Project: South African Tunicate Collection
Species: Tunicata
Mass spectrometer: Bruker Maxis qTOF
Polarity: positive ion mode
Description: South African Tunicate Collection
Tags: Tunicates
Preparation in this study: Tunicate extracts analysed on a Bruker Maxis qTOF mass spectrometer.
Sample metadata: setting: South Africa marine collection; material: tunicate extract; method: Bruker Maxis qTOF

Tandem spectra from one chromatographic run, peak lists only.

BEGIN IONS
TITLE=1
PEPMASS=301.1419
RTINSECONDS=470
105.070 6
117.071 8
119.085 7
131.087 10
136.932 6
142.081 7
145.102 12
146.100 8
159.113 6
161.131 7
173.097 6
219.139 7
244.071 6
267.213 11
282.280 6
299.158 10
299.229 6
301.142 100
END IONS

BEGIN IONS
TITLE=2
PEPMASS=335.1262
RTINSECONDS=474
96.864 4
106.948 4
150.067 3
245.227 4
263.238 5
277.163 3
279.064 4
280.265 3
309.134 3
317.252 3
319.255 3
321.235 4
333.167 35
333.308 3
335.127 100
END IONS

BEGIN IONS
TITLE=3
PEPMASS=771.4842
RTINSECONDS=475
184.074 7
185.078 12
227.200 7
274.145 8
333.163 12
403.300 9
446.276 8
493.265 6
508.368 7
771.486 100
END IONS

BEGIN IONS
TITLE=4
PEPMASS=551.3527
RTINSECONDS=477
156.076 6
168.081 6
168.099 6
177.118 7
184.076 6
270.237 9
275.111 6
289.180 8
301.140 29
311.153 7
355.172 6
413.243 6
499.280 6
500.014 6
532.302 6
548.396 6
549.368 8
551.355 100
END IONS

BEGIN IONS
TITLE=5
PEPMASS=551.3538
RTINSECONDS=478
148.059 5
184.074 6
202.976 5
211.047 6
271.147 8
271.186 6
273.182 7
283.265 5
295.262 7
301.141 19
302.146 7
333.172 7
347.181 6
412.732 7
465.249 8
466.691 5
548.392 10
551.355 100
END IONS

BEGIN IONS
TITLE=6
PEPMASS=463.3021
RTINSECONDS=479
139.110 7
150.068 7
168.079 13
173.080 7
194.052 9
209.198 8
231.176 6
254.287 7
255.172 9
265.179 6
279.110 11
337.166 10
423.289 13
447.302 9
456.205 6
461.282 8
461.312 9
463.300 100
END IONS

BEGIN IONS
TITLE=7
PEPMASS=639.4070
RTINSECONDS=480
184.071 4
205.109 3
277.140 3
287.151 3
301.147 3
329.239 3
337.110 3
345.242 2
359.222 5
365.133 7
365.229 3
366.132 2
408.315 2
483.747 3
500.320 3
548.790 3
631.410 3
639.407 100
END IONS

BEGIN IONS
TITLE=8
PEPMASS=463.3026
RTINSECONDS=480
112.050 4
156.075 3
209.154 3
209.192 6
224.105 7
231.177 5
242.112 4
292.300 3
310.314 5
336.332 3
337.156 4
377.209 3
412.275 3
420.184 4
433.240 4
456.876 4
461.185 3
463.305 100
END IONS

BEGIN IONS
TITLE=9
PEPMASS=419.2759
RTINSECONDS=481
111.080 16
118.090 9
131.167 9
142.057 9
147.116 5
160.984 6
165.090 8
171.065 6
209.191 100
210.192 16
211.198 13
247.124 6
336.070 8
399.203 5
404.295 10
404.759 9
419.276 86
END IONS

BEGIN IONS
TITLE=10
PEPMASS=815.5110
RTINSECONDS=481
184.071 4
419.186 4
598.293 6
727.337 6
811.547 5
811.596 8
812.511 5
813.504 4
815.512 100
END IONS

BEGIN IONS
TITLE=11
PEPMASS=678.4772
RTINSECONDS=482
184.073 19
209.194 16
247.206 22
291.233 29
301.131 25
313.240 20
337.101 18
365.131 62
366.138 32
385.221 22
402.236 17
411.182 32
413.263 20
488.702 24
597.316 28
661.453 31
662.443 22
678.481 100
END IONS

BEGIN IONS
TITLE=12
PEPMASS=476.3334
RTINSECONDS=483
168.077 11
175.133 5
209.190 6
219.135 5
231.175 4
236.142 4
265.206 7
266.174 5
266.240 7
267.160 5
267.231 6
269.161 4
291.236 5
307.180 7
358.226 5
457.330 5
473.251 5
476.333 100
END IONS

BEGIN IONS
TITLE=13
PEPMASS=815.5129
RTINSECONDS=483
184.070 12
194.043 7
371.054 7
401.242 7
419.275 9
455.342 7
492.305 6
583.293 8
586.232 7
641.298 7
670.440 7
813.602 7
815.508 100
END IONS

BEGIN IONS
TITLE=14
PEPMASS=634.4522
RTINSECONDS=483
147.081 10
184.073 9
209.193 15
247.210 19
289.136 13
291.229 9
292.234 17
333.166 18
351.183 10
397.224 16
434.735 15
438.275 15
514.359 12
573.438 11
613.396 17
617.427 24
630.835 13
634.449 100
END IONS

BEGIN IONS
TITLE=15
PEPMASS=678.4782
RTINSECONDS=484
121.067 20
149.101 14
165.095 18
174.142 14
247.206 29
337.102 14
346.283 14
365.141 22
369.248 14
419.182 18
495.195 14
502.315 15
536.370 14
597.332 18
650.471 13
661.449 25
662.462 16
678.477 100
END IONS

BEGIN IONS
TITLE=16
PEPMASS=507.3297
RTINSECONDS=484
98.044 1
104.107 5
124.998 3
127.044 2
155.066 2
171.063 2
184.074 11
209.189 3
215.074 2
243.120 2
259.116 2
301.141 14
302.144 2
365.302 2
381.186 2
421.220 3
492.332 3
507.329 100
END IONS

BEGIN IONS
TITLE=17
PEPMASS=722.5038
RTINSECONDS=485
121.064 7
149.015 11
149.132 12
184.075 17
247.210 15
247.242 11
248.204 16
291.229 15
301.136 10
337.096 12
350.267 8
375.245 30
407.185 9
439.100 11
661.445 11
705.486 10
706.482 13
722.500 100
END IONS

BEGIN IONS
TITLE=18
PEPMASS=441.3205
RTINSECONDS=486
121.064 5
133.086 7
165.093 4
188.103 3
194.041 4
209.190 7
231.173 100
232.177 23
233.127 4
233.187 7
235.207 7
247.208 5
249.181 15
315.181 8
353.178 4
357.158 6
387.162 4
441.326 5
END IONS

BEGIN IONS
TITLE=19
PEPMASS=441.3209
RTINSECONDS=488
62.940 4
165.097 4
180.174 4
209.118 4
209.190 11
224.095 4
227.163 4
231.173 100
232.177 22
234.188 6
235.174 5
248.216 6
249.183 25
250.184 5
315.181 15
316.182 5
359.247 4
441.327 6
END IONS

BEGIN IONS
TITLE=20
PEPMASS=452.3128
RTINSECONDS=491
147.127 7
209.189 16
210.193 8
223.209 9
228.804 8
231.173 67
232.181 11
245.109 8
245.188 100
246.187 18
249.178 12
263.194 10
280.296 8
298.306 13
341.244 8
347.248 8
407.301 8
452.315 28
END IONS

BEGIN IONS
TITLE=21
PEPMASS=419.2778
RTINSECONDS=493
138.093 1
142.060 5
171.068 1
184.076 2
195.174 1
199.096 1
209.155 1
209.191 13
210.194 3
223.206 3
265.145 1
291.190 1
293.136 6
293.256 1
294.146 2
333.161 5
399.244 1
419.277 100
END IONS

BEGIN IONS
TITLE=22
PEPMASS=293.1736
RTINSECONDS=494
122.095 10
124.071 7
133.100 6
151.111 7
161.096 8
164.142 9
168.141 7
179.068 8
209.184 8
220.211 10
221.117 6
238.219 11
262.253 7
262.306 6
263.257 7
291.234 14
291.269 8
293.172 100
END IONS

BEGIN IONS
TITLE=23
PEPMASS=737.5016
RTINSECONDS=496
159.039 7
168.076 6
184.075 9
185.073 11
247.232 5
309.152 8
310.195 8
337.102 11
399.252 8
409.238 6
413.275 6
437.244 7
508.879 7
735.329 6
735.595 5
737.500 100
END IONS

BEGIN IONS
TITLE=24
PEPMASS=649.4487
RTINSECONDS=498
184.074 12
243.069 5
270.276 5
297.242 6
333.161 5
337.107 21
339.089 4
363.159 9
365.205 3
367.230 4
373.242 3
375.265 4
420.316 4
441.253 4
522.236 5
539.308 5
583.376 4
649.447 100
END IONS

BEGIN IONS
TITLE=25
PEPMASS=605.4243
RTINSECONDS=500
184.074 4
223.208 3
297.239 9
307.262 3
321.239 10
322.248 4
323.250 6
331.222 4
331.260 7
333.166 4
337.110 4
338.116 4
341.263 3
371.161 4
491.290 4
523.055 4
588.412 4
605.423 100
END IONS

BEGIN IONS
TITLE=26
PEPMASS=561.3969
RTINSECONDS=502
109.922 4
111.113 3
159.162 3
199.127 3
275.253 5
290.225 3
292.195 3
293.264 3
297.239 11
303.219 3
321.230 5
323.257 5
334.144 3
337.103 5
341.224 3
447.828 3
557.354 3
561.397 100
END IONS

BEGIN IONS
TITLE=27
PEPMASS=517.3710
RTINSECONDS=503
119.094 3
184.076 4
195.000 8
223.207 8
238.075 4
239.197 5
292.264 8
293.176 6
293.250 6
294.279 5
295.219 4
297.239 100
298.243 19
299.163 4
427.294 4
488.310 5
515.285 4
517.371 87
END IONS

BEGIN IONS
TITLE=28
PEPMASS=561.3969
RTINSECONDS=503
135.083 9
210.043 10
223.203 7
245.186 14
277.182 7
293.244 10
297.239 21
299.141 9
333.159 9
336.175 10
337.105 14
338.118 8
339.180 13
339.227 10
341.211 11
359.247 8
465.562 7
561.394 100
END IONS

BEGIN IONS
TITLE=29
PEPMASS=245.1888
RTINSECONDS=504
105.067 6
131.083 5
133.091 5
136.097 11
143.087 5
151.116 5
159.080 6
201.122 5
230.160 7
243.175 13
243.207 11
243.254 8
245.187 100
END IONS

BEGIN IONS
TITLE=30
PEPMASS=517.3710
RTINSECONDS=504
120.961 6
194.999 9
223.206 8
238.043 10
249.184 6
292.261 15
293.176 9
293.250 10
294.279 23
295.288 9
297.239 100
298.244 17
309.201 10
409.322 5
445.271 8
488.303 10
499.359 6
517.372 40
END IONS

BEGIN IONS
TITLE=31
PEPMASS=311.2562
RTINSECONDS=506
149.063 11
163.110 10
181.048 8
191.108 15
209.118 16
218.070 7
237.112 21
249.108 8
255.118 10
255.239 8
267.214 8
291.270 10
293.279 8
309.126 7
309.203 62
309.240 14
309.272 28
311.255 100
END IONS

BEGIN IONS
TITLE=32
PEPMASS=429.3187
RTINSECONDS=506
143.147 4
147.083 7
160.076 7
168.072 4
172.981 4
204.144 4
209.155 6
209.192 8
210.195 6
223.207 31
224.208 4
247.157 4
271.159 6
326.674 4
427.221 3
427.315 5
427.366 8
429.317 100
END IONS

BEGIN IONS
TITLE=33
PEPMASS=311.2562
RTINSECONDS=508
123.118 5
137.102 4
149.980 4
173.077 4
181.122 5
209.118 14
237.113 13
255.119 12
284.703 4
286.104 4
291.267 8
293.173 4
293.249 7
306.198 4
309.197 5
309.238 10
309.270 8
311.256 100
END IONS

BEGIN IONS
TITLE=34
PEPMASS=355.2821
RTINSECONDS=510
101.042 7
136.113 5
182.115 7
200.127 9
242.144 6
279.199 7
312.705 7
313.290 14
327.178 5
331.301 15
332.303 12
333.314 6
337.209 7
338.340 9
353.166 6
353.209 10
353.314 7
355.282 100
END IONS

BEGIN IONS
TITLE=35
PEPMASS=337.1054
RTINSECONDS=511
130.069 9
151.093 8
171.147 8
176.145 8
213.141 8
221.117 6
223.204 10
293.165 7
305.189 8
306.239 8
317.180 10
318.241 6
319.296 9
319.355 8
320.295 9
334.171 9
335.219 7
337.105 100
END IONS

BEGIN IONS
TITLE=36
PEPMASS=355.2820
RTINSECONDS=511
113.085 6
171.170 7
231.215 6
261.183 9
265.193 8
270.181 8
275.325 8
277.143 7
295.288 5
302.126 9
314.306 6
331.302 28
332.307 8
335.265 13
339.174 6
339.329 8
353.299 7
355.282 100
END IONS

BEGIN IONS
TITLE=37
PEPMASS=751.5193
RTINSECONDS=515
104.106 8
138.058 9
150.087 8
167.146 8
168.078 42
184.075 6
294.323 5
422.817 8
433.239 12
441.297 8
466.330 16
467.326 7
488.321 6
631.943 8
748.555 6
749.617 13
751.512 100
END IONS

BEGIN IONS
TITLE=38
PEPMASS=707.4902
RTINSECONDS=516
171.092 6
184.074 12
294.278 8
311.258 10
346.280 6
365.137 8
419.323 6
455.283 6
473.293 5
495.230 7
549.852 7
633.770 7
670.398 6
674.510 6
699.492 6
704.899 6
705.960 6
707.489 100
END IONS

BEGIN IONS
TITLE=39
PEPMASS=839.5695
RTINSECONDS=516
133.088 5
144.084 7
168.158 8
184.073 28
185.077 10
274.975 8
453.267 6
473.296 14
510.392 8
651.537 7
835.621 5
836.689 9
837.518 5
837.690 7
839.566 100
END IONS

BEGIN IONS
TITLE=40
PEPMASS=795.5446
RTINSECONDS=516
137.002 8
145.107 8
184.074 54
185.078 9
239.045 9
333.168 6
337.100 6
344.315 8
377.208 10
389.270 6
401.236 6
445.281 6
467.253 6
507.301 7
533.306 9
792.659 5
793.624 10
795.547 100
END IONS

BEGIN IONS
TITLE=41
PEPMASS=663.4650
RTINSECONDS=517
175.083 7
184.074 15
207.188 8
223.050 8
287.196 6
311.257 29
313.268 8
321.244 7
338.118 9
355.278 14
379.243 8
388.241 16
391.281 8
450.246 10
507.879 8
660.340 6
660.422 6
663.465 100
END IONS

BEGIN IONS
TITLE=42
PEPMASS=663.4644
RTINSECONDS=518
184.074 7
243.103 5
305.136 5
311.252 13
312.256 5
333.164 5
355.278 7
356.295 5
358.233 5
372.292 6
383.221 5
387.295 5
415.812 6
474.201 6
485.813 5
512.889 5
661.398 5
663.465 100
END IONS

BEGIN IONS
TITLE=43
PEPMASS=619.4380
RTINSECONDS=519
184.077 18
311.257 73
312.263 15
319.234 6
329.203 6
333.165 10
333.239 8
334.173 14
337.107 7
367.187 8
393.140 8
397.275 10
455.694 8
468.333 6
503.412 8
507.319 8
516.376 6
619.441 100
END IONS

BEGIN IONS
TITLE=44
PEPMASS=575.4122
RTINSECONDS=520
149.027 7
182.125 7
184.074 6
223.204 7
263.162 5
278.137 8
289.203 10
294.280 6
295.272 7
297.240 9
311.254 23
333.161 7
335.293 6
337.101 9
543.394 7
559.390 8
572.817 7
575.413 100
END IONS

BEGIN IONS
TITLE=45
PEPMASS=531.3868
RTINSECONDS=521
104.108 12
161.130 14
168.077 13
184.080 8
245.200 15
274.196 7
279.225 8
291.225 10
297.229 13
307.162 8
308.302 7
309.276 7
311.255 63
312.260 24
392.285 9
410.335 8
418.668 10
531.386 100
END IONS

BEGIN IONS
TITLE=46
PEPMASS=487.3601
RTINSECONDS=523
184.077 9
221.112 6
223.203 5
245.187 8
251.090 7
263.192 5
265.209 7
267.117 5
267.232 9
279.229 5
301.146 5
339.233 6
388.256 10
415.200 8
466.898 7
485.263 7
485.325 18
487.361 100
END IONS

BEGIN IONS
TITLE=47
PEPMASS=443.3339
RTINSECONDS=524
184.070 9
210.219 8
223.086 5
223.208 11
237.220 8
287.181 7
341.132 6
425.334 8
427.270 7
441.294 12
441.381 5
443.333 100
END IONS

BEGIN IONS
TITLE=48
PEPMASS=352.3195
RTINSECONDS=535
129.075 27
133.088 23
151.094 55
155.069 24
164.142 19
245.222 24
267.159 31
295.281 26
313.289 28
316.310 21
331.302 77
332.302 39
334.306 19
335.304 30
348.383 26
349.289 27
350.270 44
352.320 100
END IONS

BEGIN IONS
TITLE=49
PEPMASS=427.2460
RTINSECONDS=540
108.053 3
131.090 3
144.081 3
184.070 3
184.098 3
186.144 3
189.016 4
197.231 7
209.159 3
225.165 3
271.240 3
272.251 5
277.706 3
315.125 4
319.249 3
391.313 5
425.130 3
427.247 100
END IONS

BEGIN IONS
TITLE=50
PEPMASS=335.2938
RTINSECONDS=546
109.071 9
135.114 9
150.064 8
153.094 10
153.130 7
205.197 10
224.126 9
237.224 8
259.200 10
284.115 9
287.233 8
292.296 10
297.213 8
319.265 8
319.301 12
321.320 9
333.167 100
333.279 28
END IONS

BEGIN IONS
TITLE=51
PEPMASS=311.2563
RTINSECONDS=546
95.085 13
109.101 10
111.080 19
138.140 9
153.057 12
163.109 11
181.126 12
209.118 64
237.113 26
251.238 66
252.242 14
255.119 19
273.218 16
293.179 19
309.205 10
309.242 11
309.280 14
311.255 100
END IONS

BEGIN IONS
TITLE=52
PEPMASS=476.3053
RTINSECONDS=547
148.086 7
149.131 9
152.055 11
167.068 6
223.093 8
223.207 10
224.218 5
237.222 100
238.226 29
239.206 11
251.045 9
367.221 7
400.306 9
437.233 6
459.298 6
460.326 7
468.786 7
473.345 11
END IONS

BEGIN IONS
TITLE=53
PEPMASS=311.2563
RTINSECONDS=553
125.058 11
169.088 16
209.115 38
237.113 38
251.239 100
252.242 22
255.125 22
256.123 12
263.231 12
271.204 16
273.221 41
291.233 17
291.266 11
293.171 13
293.290 13
294.286 11
309.282 14
311.255 84
END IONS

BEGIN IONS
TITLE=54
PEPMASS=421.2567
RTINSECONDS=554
91.053 4
127.112 9
149.019 4
149.136 3
153.055 7
153.146 3
171.080 2
171.102 2
171.137 3
175.075 2
309.132 3
309.181 3
318.222 2
342.281 4
343.283 2
381.203 2
419.282 3
421.257 100
END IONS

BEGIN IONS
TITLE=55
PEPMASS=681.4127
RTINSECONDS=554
153.050 6
204.095 6
337.101 9
339.154 6
361.229 4
365.140 5
369.242 5
373.235 5
422.256 5
425.313 4
567.351 6
604.365 7
621.411 7
677.555 7
678.485 7
679.417 100
679.577 7
681.413 40
END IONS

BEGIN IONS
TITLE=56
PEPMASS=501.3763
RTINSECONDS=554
125.096 10
155.109 11
184.081 12
186.139 8
221.982 8
250.227 11
251.238 88
252.241 18
253.246 11
267.234 11
271.199 10
313.166 9
336.734 9
487.301 8
498.288 9
499.222 10
499.334 12
501.375 100
END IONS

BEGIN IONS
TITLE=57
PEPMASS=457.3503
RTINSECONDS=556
125.097 6
174.082 4
178.127 5
184.070 4
194.055 4
198.025 4
198.972 5
209.192 20
248.162 5
251.240 47
252.242 7
320.237 5
340.165 5
384.319 7
443.804 5
455.276 6
455.315 6
457.350 100
END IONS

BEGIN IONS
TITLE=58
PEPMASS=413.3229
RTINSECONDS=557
153.053 12
154.107 7
159.122 7
172.055 13
173.131 11
184.113 7
233.120 9
251.238 8
297.223 9
301.227 7
375.298 8
376.305 7
383.329 9
394.346 12
395.355 8
404.332 9
411.327 11
413.322 100
END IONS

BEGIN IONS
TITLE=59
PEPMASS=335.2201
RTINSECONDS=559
149.023 3
150.029 4
165.123 4
168.031 13
217.161 4
223.093 3
224.090 3
277.214 4
285.220 4
301.215 3
315.282 3
317.289 5
318.273 3
319.302 4
333.168 33
333.275 13
333.334 4
335.219 100
END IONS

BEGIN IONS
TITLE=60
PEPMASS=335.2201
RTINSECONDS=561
149.061 4
150.017 4
168.032 6
203.971 4
217.906 4
223.094 8
224.090 6
277.111 3
315.192 4
319.252 6
321.274 3
332.330 3
333.167 32
333.202 9
333.239 7
333.281 12
333.325 3
335.218 100
END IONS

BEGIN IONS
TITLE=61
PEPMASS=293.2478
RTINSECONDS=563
109.104 11
121.086 8
126.096 7
133.106 7
150.138 7
195.103 7
195.142 14
209.150 10
221.117 7
221.148 6
236.237 9
237.224 8
249.190 8
275.136 6
275.257 7
291.232 10
291.268 14
293.246 100
END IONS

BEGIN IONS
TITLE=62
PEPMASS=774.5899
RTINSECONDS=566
125.000 5
150.070 7
168.077 13
184.074 100
185.076 14
204.085 7
366.745 8
377.189 7
395.779 7
418.292 7
419.307 6
467.306 7
589.558 10
591.583 6
757.556 5
758.553 8
772.618 11
774.589 51
END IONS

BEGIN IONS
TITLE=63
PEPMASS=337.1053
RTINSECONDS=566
149.027 8
161.097 6
235.207 6
279.226 6
283.166 5
293.186 5
305.259 10
319.259 7
335.179 9
335.217 9
335.255 20
335.291 15
335.326 7
337.105 100
END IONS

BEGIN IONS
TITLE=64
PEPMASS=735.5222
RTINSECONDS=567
184.074 26
185.086 6
210.048 4
311.261 4
323.266 4
337.104 6
339.284 11
365.142 4
420.314 4
480.305 6
553.444 5
585.570 4
597.531 5
614.579 4
702.567 4
732.541 6
733.558 4
735.520 100
END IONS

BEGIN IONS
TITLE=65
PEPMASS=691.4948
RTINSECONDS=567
149.065 5
184.074 24
275.196 5
335.303 5
337.099 4
377.245 4
393.217 4
418.299 4
421.253 4
438.300 5
441.286 3
446.267 5
549.500 5
601.164 4
605.456 5
688.403 5
688.534 6
691.496 100
END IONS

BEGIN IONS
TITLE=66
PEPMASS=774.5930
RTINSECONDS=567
149.027 6
184.074 100
185.080 11
205.197 9
333.166 5
473.313 12
489.103 6
521.323 8
526.312 8
589.557 9
590.542 6
643.969 8
743.590 7
771.517 7
771.587 5
772.624 13
774.586 37
END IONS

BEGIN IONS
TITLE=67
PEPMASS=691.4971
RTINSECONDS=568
184.074 13
185.078 3
205.063 4
212.067 3
333.169 3
337.105 5
412.915 3
418.287 3
425.340 4
452.735 5
463.342 3
518.747 4
670.514 3
671.538 4
688.471 3
689.435 4
689.803 4
691.494 100
END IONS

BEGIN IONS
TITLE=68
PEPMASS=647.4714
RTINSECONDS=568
136.853 5
169.023 6
173.104 5
177.117 5
184.077 12
194.058 10
267.020 6
331.194 4
333.177 6
335.173 6
337.106 24
338.106 10
381.283 4
553.145 5
644.577 5
647.468 100
END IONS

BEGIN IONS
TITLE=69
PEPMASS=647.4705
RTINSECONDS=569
109.104 5
140.039 7
162.081 7
174.079 5
184.074 3
309.107 6
322.232 3
333.166 6
337.109 13
337.731 5
365.146 7
432.325 5
612.099 5
645.396 3
645.452 6
647.473 100
END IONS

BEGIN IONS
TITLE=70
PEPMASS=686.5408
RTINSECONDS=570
128.060 26
159.119 31
184.073 65
261.109 29
311.165 21
333.165 34
337.101 23
361.271 17
372.933 29
549.480 26
669.506 26
670.513 29
683.539 26
684.967 26
686.536 100
END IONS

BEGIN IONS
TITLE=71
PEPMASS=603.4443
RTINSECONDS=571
157.095 3
184.075 5
194.052 4
201.128 3
219.176 4
228.142 3
246.150 3
268.139 3
273.227 3
337.107 4
337.265 4
346.240 4
351.286 4
442.172 4
520.606 4
542.342 5
582.002 4
603.444 100
END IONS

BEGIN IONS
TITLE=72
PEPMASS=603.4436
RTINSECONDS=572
109.115 3
124.003 4
148.062 3
161.095 3
162.101 4
168.075 4
184.071 5
228.136 4
246.148 3
292.159 5
304.155 3
337.108 10
339.277 4
400.330 3
470.829 3
590.298 3
595.479 3
603.442 100
END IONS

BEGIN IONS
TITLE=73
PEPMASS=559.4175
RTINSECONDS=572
184.071 7
194.050 5
225.055 3
250.964 4
251.236 3
311.261 5
333.170 5
426.694 5
486.275 3
547.886 4
557.411 3
559.418 100
END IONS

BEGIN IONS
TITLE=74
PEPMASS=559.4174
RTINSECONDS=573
123.117 3
164.159 3
171.088 2
184.076 3
194.051 3
209.135 2
297.235 3
301.061 2
333.168 2
339.290 2
357.072 2
367.242 2
373.104 3
375.092 3
465.294 3
495.961 3
539.435 3
559.419 100
END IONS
